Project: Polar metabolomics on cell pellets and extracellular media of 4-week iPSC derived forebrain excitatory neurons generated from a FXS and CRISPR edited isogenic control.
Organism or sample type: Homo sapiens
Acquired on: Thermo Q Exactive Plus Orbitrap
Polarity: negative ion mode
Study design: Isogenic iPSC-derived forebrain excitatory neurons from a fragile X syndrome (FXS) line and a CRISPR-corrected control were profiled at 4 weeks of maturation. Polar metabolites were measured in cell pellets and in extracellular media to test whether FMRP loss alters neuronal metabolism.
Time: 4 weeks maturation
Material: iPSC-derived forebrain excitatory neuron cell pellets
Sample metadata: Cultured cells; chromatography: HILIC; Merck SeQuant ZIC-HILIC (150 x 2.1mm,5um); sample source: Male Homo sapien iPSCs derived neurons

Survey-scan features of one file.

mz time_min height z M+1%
131.070 5.35 5.8e4 - -
204.089 5.37 3.0e5 - -
130.134 5.37 9.1e4 - -
192.066 5.37 7.9e4 - -
217.083 5.37 6.2e4 - -
93.970 5.37 5.9e4 - -
239.105 5.37 5.8e4 - -
678.307 5.38 5.5e4 - -
117.020 5.40 3.0e5 - -
94.003 5.40 2.8e5 - -
155.009 5.40 2.5e5 - -
100.003 5.40 1.5e5 - -
115.014 5.40 1.2e5 - -
141.066 5.40 1.0e5 - -
121.059 5.40 8.8e4 - -
264.100 5.40 7.5e4 - -
97.045 5.40 6.8e4 - -
180.041 5.40 6.1e4 - -
227.068 5.40 5.9e4 - -
393.153 5.42 1.6e5 - -
79.953 5.42 1.5e5 - -
434.141 5.42 5.8e4 - -
237.054 5.43 1.0e5 - -
131.083 5.45 2.5e5 - -
267.074 5.45 1.4e5 - -
244.119 5.45 5.8e4 - -
131.070 5.45 5.7e4 - -
240.084 5.45 6.1e4 - -
80.964 5.47 4.7e5 - -
148.043 5.47 4.6e5 - -
119.034 5.47 1.5e5 - -
72.992 5.47 6.3e4 - -
275.048 5.47 7.4e4 - -
299.092 5.49 2.1e5 - -
126.904 5.49 2.1e5 - -
103.998 5.49 6.9e4 - -
161.082 5.52 3.9e5 - -
174.067 5.52 3.8e5 - -
225.089 5.52 3.5e5 - -
156.056 5.52 3.4e5 - -
196.063 5.52 3.4e5 - -
165.077 5.52 3.1e5 - -
89.013 5.52 3.0e5 - -
151.050 5.52 2.2e5 - -
176.082 5.52 2.0e5 - -
224.094 5.52 1.9e5 - -
162.030 5.52 1.9e5 - -
106.048 5.52 1.8e5 - -
215.093 5.52 1.5e5 - -
79.956 5.52 1.4e5 - -
252.100 5.52 1.3e5 - -
185.118 5.52 1.2e5 - -
251.070 5.52 9.9e4 - -
213.077 5.52 9.6e4 - -
164.115 5.52 8.3e4 - -
140.034 5.52 8.2e4 - -
135.011 5.52 6.5e4 - -
258.099 5.52 6.2e4 - -
237.210 5.52 2.7e5 - -
237.068 5.52 1.8e5 - -
237.072 5.54 2.6e5 - -
236.970 5.54 1.7e5 - -
144.066 5.54 8.1e4 - -
237.107 5.54 3.4e5 - -
237.055 5.56 1.3e5 - -
242.068 5.59 7.6e4 - -
76.003 5.61 3.0e5 - -
130.093 5.61 2.0e5 - -
122.071 5.61 1.5e5 - -
513.147 5.61 1.3e5 - -
84.027 5.61 1.3e5 - -
125.071 5.61 1.2e5 - -
84.019 5.61 9.0e4 - -
428.107 5.61 8.8e4 - -
202.073 5.63 5.1e5 - -
213.089 5.63 4.6e5 - -
190.073 5.63 4.4e5 - -
108.056 5.63 4.4e5 - -
184.062 5.63 4.2e5 - -
183.067 5.63 4.1e5 - -
164.046 5.63 4.0e5 - -
225.089 5.63 4.0e5 - -
134.071 5.63 4.0e5 - -
158.046 5.63 3.9e5 - -
96.055 5.63 3.5e5 - -
114.019 5.63 3.5e5 - -
152.046 5.63 3.4e5 - -
185.083 5.63 3.3e5 - -
117.019 5.63 3.3e5 - -
123.019 5.63 3.1e5 - -
119.060 5.63 3.1e5 - -
150.030 5.63 3.0e5 - -
120.019 5.63 2.9e5 - -
158.071 5.63 2.9e5 - -
139.050 5.63 2.8e5 - -
166.061 5.63 2.8e5 - -
203.092 5.63 2.7e5 - -
200.057 5.63 2.7e5 - -
94.003 5.63 2.6e5 - -
191.093 5.63 2.6e5 - -
